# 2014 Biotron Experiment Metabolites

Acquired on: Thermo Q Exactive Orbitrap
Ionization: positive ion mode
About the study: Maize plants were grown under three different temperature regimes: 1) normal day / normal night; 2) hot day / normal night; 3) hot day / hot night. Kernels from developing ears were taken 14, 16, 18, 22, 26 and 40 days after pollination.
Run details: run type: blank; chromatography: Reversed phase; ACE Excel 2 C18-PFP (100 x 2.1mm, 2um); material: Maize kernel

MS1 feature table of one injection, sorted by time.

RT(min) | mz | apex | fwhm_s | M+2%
12.63 | 125.0862 | 1.4e5 | 1 | -
12.63 | 93.0333 | 6.6e4 | 3 | -
12.63 | 159.0667 | 6.2e4 | 1 | -
12.63 | 115.0757 | 5.8e4 | 1 | -
12.63 | 127.0393 | 5.4e4 | 2 | -
12.63 | 175.0985 | 7.5e4 | 1 | -
12.63 | 82.0453 | 1.6e5 | 1 | -
12.65 | 121.0642 | 2.1e5 | 4 | -
12.65 | 148.0845 | 7.7e4 | 2 | -
12.66 | 97.0402 | 7.6e4 | 1 | -
12.66 | 166.1088 | 5.8e4 | 2 | -
12.66 | 108.0569 | 4.6e5 | 3 | -
12.66 | 86.0378 | 7.0e4 | 1 | -
12.66 | 84.0690 | 6.4e4 | 1 | -
12.67 | 82.0452 | 3.0e5 | 1 | -
12.67 | 94.0433 | 2.0e5 | 1 | -
12.67 | 93.0336 | 6.2e4 | 2 | -
12.69 | 125.0801 | 5.7e4 | 1 | -
12.69 | 127.0138 | 6.9e4 | 3 | -
12.70 | 121.0587 | 4.2e5 | 1 | -
12.70 | 126.0790 | 1.0e5 | 2 | -
12.70 | 87.0447 | 7.6e4 | 1 | -
12.70 | 111.0801 | 7.0e4 | 1 | -
12.70 | 84.0690 | 6.7e4 | 1 | -
12.72 | 188.1054 | 9.1e4 | 1 | -
12.72 | 171.1490 | 1.4e5 | 3 | -
12.72 | 95.0247 | 1.2e5 | 1 | -
12.72 | 91.0294 | 1.8e6 | 3 | -
12.72 | 110.0481 | 4.7e5 | 3 | -
12.72 | 83.0503 | 3.9e5 | 3 | -
12.72 | 106.0528 | 2.6e5 | 3 | -
12.72 | 95.0499 | 2.0e5 | 3 | -
12.72 | 104.0371 | 1.8e5 | 1 | -
12.72 | 99.0799 | 1.7e5 | 2 | -
12.72 | 111.0800 | 8.3e4 | 1 | -
12.74 | 119.0615 | 1.6e5 | 1 | -
12.74 | 159.0672 | 8.6e4 | 1 | -
12.74 | 101.0600 | 7.6e4 | 1 | -
12.74 | 97.0290 | 6.9e4 | 1 | -
12.74 | 147.0790 | 1.7e6 | 1 | -
12.74 | 121.0646 | 1.6e6 | 0 | -
12.74 | 112.0640 | 1.3e6 | 1 | -
12.74 | 163.0990 | 9.7e5 | 1 | -
12.74 | 179.0931 | 8.9e5 | 1 | -
12.74 | 202.1078 | 8.6e5 | 1 | -
12.74 | 95.0610 | 8.5e5 | 1 | 15
12.74 | 83.0611 | 6.9e5 | 2 | -
12.74 | 126.0664 | 6.1e5 | 1 | -
12.74 | 98.0483 | 6.0e5 | 1 | -
12.74 | 153.0891 | 5.6e5 | 1 | -
12.74 | 167.0924 | 5.1e5 | 1 | -
12.74 | 174.0900 | 4.9e5 | 1 | -
12.74 | 99.0561 | 4.4e5 | 1 | -
12.74 | 140.0821 | 3.4e5 | 1 | -
12.74 | 122.0721 | 3.3e5 | 1 | -
12.74 | 96.0688 | 3.3e5 | 1 | -
12.74 | 188.1059 | 2.8e5 | 1 | -
12.74 | 105.0450 | 2.7e5 | 1 | -
12.74 | 118.0526 | 2.3e5 | 1 | -
12.74 | 111.0560 | 2.1e5 | 1 | -
12.74 | 175.0994 | 2.0e5 | 1 | -
12.74 | 212.1178 | 1.6e5 | 2 | -
12.74 | 111.0804 | 1.6e5 | 1 | -
12.74 | 109.0400 | 1.6e5 | 1 | -
12.74 | 138.1028 | 1.4e5 | 0 | -
12.74 | 98.0719 | 1.3e5 | 1 | -
12.74 | 125.0718 | 1.1e5 | 1 | -
12.74 | 152.0824 | 1.1e5 | 1 | -
12.74 | 109.0651 | 8.3e4 | 1 | -
12.74 | 108.0570 | 5.9e5 | 2 | -
12.74 | 122.0595 | 5.0e5 | 3 | -
12.74 | 124.0757 | 3.2e5 | 1 | -
12.74 | 100.0395 | 2.6e5 | 3 | -
12.74 | 137.0946 | 2.3e5 | 2 | -
12.74 | 71.0374 | 2.1e5 | 1 | -
12.74 | 166.1091 | 1.2e5 | 1 | -
12.74 | 97.0402 | 1.1e5 | 1 | -
12.74 | 126.0792 | 1.0e5 | 1 | -
12.74 | 153.0769 | 9.8e4 | 1 | -
12.82 | 123.0792 | 2.9e5 | 2 | -
12.82 | 135.0799 | 2.4e5 | 2 | -
12.82 | 94.0529 | 5.8e4 | 2 | -
12.82 | 149.0824 | 5.7e4 | 2 | -
12.89 | 93.0453 | 1.3e6 | 1 | -
12.89 | 79.0301 | 1.0e6 | 1 | -
12.89 | 80.0379 | 8.7e5 | 1 | -
12.89 | 92.0379 | 5.7e5 | 1 | -
12.89 | 91.0295 | 5.4e5 | 1 | -
12.89 | 132.0564 | 4.5e5 | 1 | -
12.89 | 107.0608 | 4.1e5 | 1 | -
12.89 | 133.0644 | 2.8e5 | 1 | -
12.89 | 176.1050 | 2.6e5 | 1 | -
12.89 | 140.0588 | 2.5e5 | 1 | -
12.89 | 95.0610 | 2.1e5 | 1 | -
12.89 | 112.0640 | 1.9e5 | 1 | -
12.89 | 86.0246 | 1.6e5 | 1 | -
12.89 | 108.0696 | 1.5e5 | 1 | -
12.89 | 110.0481 | 1.3e5 | 1 | -
12.89 | 147.0790 | 1.3e5 | 1 | -
12.89 | 83.0612 | 1.3e5 | 1 | -
12.89 | 71.0374 | 8.1e4 | 1 | -
12.89 | 100.0395 | 7.8e4 | 1 | -
12.89 | 111.0561 | 7.4e4 | 1 | -
12.89 | 83.0504 | 6.7e4 | 1 | -
12.89 | 99.0801 | 6.7e4 | 1 | -
12.89 | 126.0668 | 6.2e4 | 1 | -
12.89 | 212.1179 | 5.9e4 | 1 | -
12.89 | 124.0758 | 5.6e4 | 2 | -
12.89 | 108.0569 | 5.4e4 | 1 | -
12.99 | 82.0454 | 1.6e5 | 2 | -
12.99 | 108.0572 | 2.5e5 | 1 | -
13.02 | 123.0647 | 3.7e5 | 2 | -
13.02 | 149.0923 | 2.7e5 | 1 | -
13.02 | 108.0569 | 2.6e5 | 1 | -
13.02 | 83.0611 | 2.4e5 | 1 | -
13.02 | 149.0631 | 7.9e4 | 3 | -
13.02 | 71.0373 | 7.1e4 | 1 | -
13.07 | 121.0643 | 1.8e5 | 1 | -
13.08 | 175.0978 | 6.0e4 | 2 | -
13.08 | 126.0790 | 8.2e4 | 2 | -
13.08 | 86.0379 | 6.2e4 | 1 | -
13.08 | 95.0609 | 5.5e5 | 2 | -
13.08 | 95.0501 | 1.7e5 | 1 | -
13.08 | 104.0373 | 1.6e5 | 1 | -
13.08 | 86.0246 | 1.6e5 | 2 | -
13.08 | 125.0863 | 9.7e4 | 2 | -
13.08 | 97.0403 | 7.5e4 | 1 | -
13.08 | 87.0447 | 7.0e4 | 1 | -
13.08 | 111.0798 | 6.4e4 | 1 | -
13.09 | 91.0295 | 1.9e6 | 1 | -
13.09 | 149.0926 | 4.9e5 | 3 | -
13.09 | 140.0588 | 4.7e5 | 4 | -
13.09 | 121.0584 | 4.1e5 | 2 | -
13.09 | 108.0569 | 3.9e5 | 2 | -
13.09 | 79.0423 | 1.6e5 | 1 | -
13.09 | 111.0561 | 1.4e5 | 4 | -
13.09 | 153.0895 | 1.3e5 | 4 | -
13.09 | 148.0844 | 7.6e4 | 1 | -
13.09 | 98.0483 | 6.3e4 | 1 | -
13.09 | 127.0396 | 6.2e4 | 1 | -
13.09 | 80.0501 | 6.1e4 | 2 | -
13.09 | 84.0450 | 5.7e4 | 1 | -
13.09 | 125.0357 | 5.6e4 | 1 | -
13.09 | 71.0374 | 1.3e5 | 2 | -
13.09 | 159.0671 | 6.9e4 | 1 | -
13.09 | 383.3306 | 6.1e4 | 1 | -
13.09 | 97.0646 | 5.7e4 | 1 | -
13.09 | 123.0501 | 1.6e5 | 2 | -
13.11 | 121.0642 | 1.5e5 | 1 | -
13.12 | 80.0333 | 1.3e5 | 1 | -
13.12 | 93.0335 | 6.3e4 | 2 | -
13.12 | 82.0454 | 2.9e5 | 2 | -
13.12 | 95.0251 | 1.1e5 | 1 | -
13.12 | 137.0854 | 9.6e4 | 1 | -
13.12 | 87.0448 | 8.0e4 | 1 | -
13.12 | 122.0716 | 7.2e4 | 1 | -
13.12 | 97.0650 | 6.9e4 | 1 | -
13.12 | 188.1062 | 5.6e4 | 1 | -
13.12 | 99.0559 | 9.5e4 | 3 | -
13.12 | 84.0563 | 8.3e4 | 1 | -
13.15 | 95.0251 | 9.0e4 | 1 | -
13.19 | 174.0899 | 2.1e5 | 2 | -
13.19 | 97.0403 | 9.0e4 | 2 | -
13.19 | 101.0600 | 6.4e4 | 2 | -
13.19 | 98.0481 | 6.2e4 | 1 | -
13.19 | 91.0295 | 1.9e6 | 2 | -
13.19 | 121.0584 | 5.3e5 | 1 | -
13.19 | 99.0799 | 1.8e5 | 4 | -
13.19 | 71.0374 | 1.7e5 | 2 | -
13.19 | 125.0861 | 1.2e5 | 2 | -
13.19 | 137.0853 | 1.1e5 | 2 | -
13.19 | 95.0249 | 1.0e5 | 1 | -
13.19 | 166.1090 | 9.5e4 | 1 | -
13.19 | 84.0689 | 8.8e4 | 1 | -
13.19 | 153.0767 | 8.7e4 | 2 | -
13.19 | 151.0895 | 7.6e4 | 1 | -
13.19 | 148.0845 | 7.6e4 | 2 | -
13.19 | 140.0821 | 7.3e4 | 2 | -
13.19 | 96.0687 | 7.0e4 | 1 | -
13.19 | 97.0289 | 6.8e4 | 1 | -
13.19 | 86.0378 | 6.6e4 | 1 | -
13.19 | 109.0399 | 6.3e4 | 1 | -
13.19 | 108.0571 | 4.9e5 | 2 | -
13.19 | 177.1095 | 3.0e5 | 2 | -
13.19 | 175.0979 | 9.3e4 | 1 | -
13.19 | 87.0447 | 9.0e4 | 1 | -
13.19 | 122.0714 | 8.7e4 | 2 | -
13.19 | 188.1057 | 7.2e4 | 2 | -
13.20 | 86.0247 | 1.5e5 | 2 | -
13.20 | 119.0611 | 1.4e5 | 2 | -
13.21 | 94.0433 | 1.1e5 | 1 | -
13.22 | 149.0635 | 1.3e5 | 1 | -
13.23 | 93.0332 | 6.6e4 | 3 | -
13.23 | 125.0860 | 1.1e5 | 4 | -
13.23 | 111.0802 | 7.4e4 | 1 | -
13.24 | 123.0645 | 5.4e5 | 1 | -
13.26 | 149.0630 | 1.6e5 | 1 | -
13.26 | 127.0394 | 6.3e4 | 1 | -
13.26 | 109.0713 | 6.1e4 | 1 | -
13.28 | 121.0642 | 3.0e5 | 4 | -
13.29 | 97.0289 | 7.0e4 | 2 | -
13.29 | 109.0398 | 5.6e4 | 1 | -
13.29 | 84.0689 | 5.5e4 | 2 | -
13.29 | 98.0718 | 5.5e4 | 1 | -
13.30 | 175.0977 | 7.3e4 | 2 | -
13.30 | 71.0374 | 1.5e5 | 2 | -
13.30 | 122.0715 | 9.0e4 | 3 | -
13.30 | 110.0481 | 4.6e5 | 4 | -
13.30 | 80.0501 | 7.3e4 | 2 | -
13.30 | 167.0922 | 5.7e4 | 1 | -
13.30 | 95.0249 | 1.1e5 | 1 | -
13.30 | 126.0791 | 1.0e5 | 2 | -
13.33 | 123.0645 | 7.2e5 | 1 | -
13.33 | 82.0451 | 3.1e5 | 1 | -
13.33 | 94.0431 | 1.7e5 | 1 | -
13.33 | 93.0333 | 8.6e4 | 1 | -
13.35 | 97.0290 | 6.3e4 | 1 | -
13.35 | 84.0450 | 5.6e4 | 1 | -
13.35 | 80.0502 | 7.3e4 | 1 | -
13.36 | 149.0927 | 5.2e5 | 1 | -
13.36 | 93.0333 | 6.9e4 | 3 | -
13.36 | 127.0141 | 6.9e4 | 2 | -
13.36 | 96.0691 | 6.0e4 | 1 | -
13.36 | 149.0633 | 1.7e5 | 1 | -
13.36 | 166.1091 | 5.5e4 | 1 | -
13.38 | 121.0643 | 2.3e5 | 3 | -
13.38 | 175.0975 | 8.2e4 | 2 | -
13.38 | 159.0670 | 6.7e4 | 3 | -
13.39 | 151.0897 | 8.1e4 | 1 | -
13.39 | 86.0380 | 6.6e4 | 1 | -
13.39 | 121.0587 | 5.0e5 | 1 | -
13.39 | 125.0867 | 1.5e5 | 1 | -
13.39 | 84.0692 | 7.0e4 | 1 | -
13.39 | 127.0393 | 6.4e4 | 1 | -
13.39 | 80.0333 | 1.7e5 | 1 | -
13.41 | 109.0717 | 6.3e4 | 1 | -
13.41 | 152.0822 | 5.4e4 | 1 | -
13.41 | 149.0928 | 5.2e5 | 2 | -
13.41 | 121.0586 | 4.5e5 | 1 | -
13.41 | 97.0403 | 1.1e5 | 1 | -
13.41 | 137.0854 | 1.1e5 | 1 | -
13.41 | 175.0966 | 9.0e4 | 1 | -
13.41 | 188.1060 | 6.8e4 | 1 | -
13.41 | 85.0295 | 1.0e5 | 2 | -
13.44 | 149.0634 | 2.6e5 | 1 | -
13.44 | 127.0141 | 8.0e4 | 1 | -
13.44 | 140.0819 | 7.7e4 | 2 | -
13.44 | 151.0894 | 6.1e4 | 1 | -
13.44 | 125.0349 | 5.8e4 | 1 | -
13.45 | 188.1059 | 7.8e4 | 1 | -
13.46 | 121.0643 | 2.7e5 | 4 | -
13.47 | 109.0717 | 6.8e4 | 2 | -
13.47 | 95.0249 | 1.1e5 | 2 | -
13.47 | 148.0837 | 1.0e5 | 1 | -
13.47 | 153.0771 | 8.5e4 | 4 | -
13.47 | 159.0671 | 8.2e4 | 1 | -
13.47 | 97.0288 | 7.5e4 | 1 | -
13.47 | 126.0792 | 1.2e5 | 1 | -
13.47 | 84.0691 | 7.3e4 | 2 | -
13.47 | 167.0922 | 6.2e4 | 1 | -
13.47 | 175.0979 | 9.7e4 | 1 | -
13.47 | 111.0803 | 9.6e4 | 1 | -
13.50 | 82.0453 | 2.4e5 | 1 | -
13.50 | 94.0433 | 1.5e5 | 1 | -
13.50 | 93.0335 | 7.1e4 | 1 | -
13.50 | 97.0402 | 1.3e5 | 2 | -
13.50 | 80.0502 | 8.8e4 | 2 | -
13.50 | 84.0690 | 7.8e4 | 1 | -
13.50 | 167.0924 | 6.9e4 | 1 | -
13.51 | 85.0298 | 1.1e5 | 2 | -
13.52 | 94.0433 | 1.6e5 | 1 | -
13.53 | 123.0649 | 5.9e5 | 4 | -
13.53 | 175.0981 | 8.2e4 | 1 | -
13.53 | 166.1092 | 6.9e4 | 2 | -
13.55 | 85.0302 | 7.8e4 | 1 | -
13.55 | 383.3287 | 5.8e4 | 2 | -
13.56 | 127.0140 | 7.6e4 | 2 | -
13.56 | 149.0927 | 6.8e5 | 3 | -
13.56 | 80.0502 | 8.8e4 | 1 | -
13.56 | 97.0644 | 7.0e4 | 1 | -
13.56 | 97.0294 | 7.0e4 | 1 | -
13.56 | 108.0572 | 5.7e5 | 4 | -
13.56 | 125.0865 | 1.7e5 | 2 | -
13.56 | 84.0691 | 1.0e5 | 1 | -
13.56 | 93.0332 | 8.2e4 | 2 | -
13.56 | 98.0483 | 7.5e4 | 1 | -
13.57 | 95.0566 | 1.6e6 | 2 | -
13.57 | 86.0436 | 2.2e5 | 3 | -
13.57 | 126.0793 | 1.1e5 | 1 | -
13.57 | 166.1093 | 9.3e4 | 1 | -
13.57 | 159.0672 | 7.6e4 | 2 | -
13.57 | 101.0601 | 6.8e4 | 1 | -
13.57 | 109.0401 | 6.6e4 | 2 | -
13.58 | 94.0433 | 8.8e4 | 1 | -
13.59 | 86.0378 | 6.8e4 | 1 | -
13.60 | 175.0978 | 8.5e4 | 1 | -
13.60 | 188.1060 | 7.2e4 | 2 | -
13.60 | 124.0759 | 3.4e5 | 1 | -
13.60 | 148.0840 | 1.0e5 | 1 | -
13.60 | 153.0771 | 8.4e4 | 2 | -
13.60 | 84.0449 | 6.7e4 | 1 | -
13.63 | 86.0380 | 6.0e4 | 1 | -
13.63 | 123.0648 | 7.7e5 | 2 | -
13.66 | 125.0346 | 5.8e4 | 4 | -
13.66 | 149.0632 | 1.7e5 | 2 | -
13.66 | 149.0926 | 4.9e5 | 4 | -
13.66 | 93.0332 | 7.2e4 | 3 | -
13.66 | 151.0896 | 7.7e4 | 1 | -
13.67 | 166.1090 | 6.9e4 | 1 | -
13.67 | 188.1059 | 7.1e4 | 2 | -
13.68 | 149.0926 | 4.4e5 | 1 | -
13.69 | 96.0689 | 8.0e4 | 2 | -
13.71 | 153.0763 | 1.1e5 | 1 | -
13.71 | 97.0402 | 9.9e4 | 2 | -
13.71 | 175.0975 | 9.3e4 | 3 | -
13.71 | 84.0689 | 7.0e4 | 2 | -
13.71 | 149.0925 | 5.8e5 | 2 | -
13.71 | 109.0719 | 8.2e4 | 2 | -
13.71 | 167.0920 | 6.4e4 | 3 | -
13.72 | 95.0248 | 1.1e5 | 2 | -
13.72 | 93.0331 | 7.4e4 | 2 | -
13.74 | 151.0890 | 5.7e4 | 1 | -
13.74 | 85.0293 | 1.1e5 | 1 | -
13.74 | 99.0446 | 5.6e4 | 1 | -
13.77 | 97.0643 | 6.4e4 | 2 | -
13.78 | 135.0616 | 2.1e5 | 1 | -
13.78 | 203.1118 | 6.8e4 | 1 | -
13.78 | 85.0295 | 1.3e5 | 1 | -
13.78 | 125.0858 | 1.3e5 | 1 | -
13.78 | 166.1090 | 1.2e5 | 2 | -
13.78 | 80.0501 | 1.0e5 | 2 | -
13.78 | 96.0691 | 8.8e4 | 3 | -
13.78 | 93.0332 | 9.9e4 | 1 | -
13.78 | 149.0925 | 5.8e5 | 7 | -
13.78 | 188.1057 | 8.5e4 | 2 | -
13.78 | 84.0689 | 7.2e4 | 2 | -
13.78 | 167.0923 | 6.5e4 | 2 | -
13.78 | 111.0801 | 8.0e4 | 2 | -
13.81 | 149.0629 | 1.7e5 | 1 | -
13.81 | 111.0803 | 9.8e4 | 2 | -
13.81 | 159.0667 | 6.5e4 | 1 | -
13.82 | 120.0634 | 1.0e5 | 2 | -
13.82 | 85.0294 | 1.2e5 | 2 | -
13.83 | 175.0973 | 9.6e4 | 2 | -
13.86 | 123.0648 | 4.9e5 | 1 | -
13.87 | 97.0291 | 6.0e4 | 1 | -
13.89 | 86.0247 | 1.1e5 | 11 | -
13.89 | 127.0138 | 7.5e4 | 2 | -
13.89 | 109.0647 | 8.0e4 | 3 | -
13.89 | 175.0974 | 9.3e4 | 2 | -
13.89 | 159.0669 | 6.6e4 | 2 | -
13.89 | 109.0721 | 7.7e4 | 2 | -
13.89 | 203.1118 | 7.3e4 | 1 | -
13.89 | 163.0866 | 6.9e4 | 1 | -
13.89 | 152.0812 | 5.6e4 | 1 | -
13.90 | 123.0650 | 4.6e5 | 1 | -
13.90 | 121.0593 | 4.0e5 | 2 | -
13.90 | 82.0453 | 1.9e5 | 2 | -
13.90 | 85.0297 | 1.6e5 | 1 | -
13.90 | 94.0434 | 1.3e5 | 1 | -
13.90 | 188.1061 | 1.0e5 | 2 | -
13.90 | 97.0403 | 1.0e5 | 2 | -
13.90 | 96.0689 | 9.0e4 | 2 | -
13.90 | 166.1090 | 8.8e4 | 2 | -
13.90 | 84.0450 | 6.8e4 | 2 | -
13.90 | 95.0250 | 1.1e5 | 1 | -
13.93 | 125.0859 | 1.2e5 | 5 | -
13.93 | 98.0484 | 7.6e4 | 1 | -
13.95 | 159.0667 | 7.4e4 | 2 | -
13.95 | 99.0446 | 5.6e4 | 1 | -
13.95 | 149.0925 | 5.8e5 | 4 | -
13.95 | 93.0333 | 8.9e4 | 2 | -
13.95 | 127.0391 | 6.2e4 | 2 | -
13.96 | 149.0630 | 1.7e5 | 1 | -
13.96 | 123.0647 | 7.4e5 | 2 | -
13.96 | 82.0451 | 3.3e5 | 1 | -
13.96 | 94.0432 | 1.8e5 | 1 | -
13.96 | 97.0644 | 7.1e4 | 2 | -
13.96 | 85.0296 | 9.7e4 | 2 | -
13.97 | 175.0971 | 9.3e4 | 2 | -
13.98 | 84.0690 | 1.2e5 | 2 | -
13.98 | 149.0631 | 1.6e5 | 2 | -
13.98 | 124.0758 | 2.9e5 | 2 | -
13.99 | 82.0454 | 3.2e5 | 3 | -
13.99 | 85.0297 | 1.2e5 | 2 | -
14.02 | 149.0632 | 1.7e5 | 1 | -
14.02 | 94.0434 | 1.7e5 | 3 | -
14.03 | 127.0138 | 7.6e4 | 2 | -
14.04 | 149.0926 | 5.9e5 | 1 | -
14.04 | 85.0294 | 1.1e5 | 2 | -
14.04 | 97.0288 | 6.5e4 | 2 | -
14.05 | 93.0333 | 9.6e4 | 2 | -
14.07 | 95.0249 | 1.4e5 | 1 | -
14.07 | 111.0801 | 1.0e5 | 3 | -
14.08 | 103.0300 | 5.6e4 | 2 | -
14.08 | 84.0450 | 6.3e4 | 1 | -
14.08 | 124.0758 | 3.1e5 | 2 | -
14.08 | 159.0673 | 9.5e4 | 1 | -
14.08 | 80.0501 | 9.1e4 | 2 | -
14.09 | 123.0647 | 6.3e5 | 2 | -
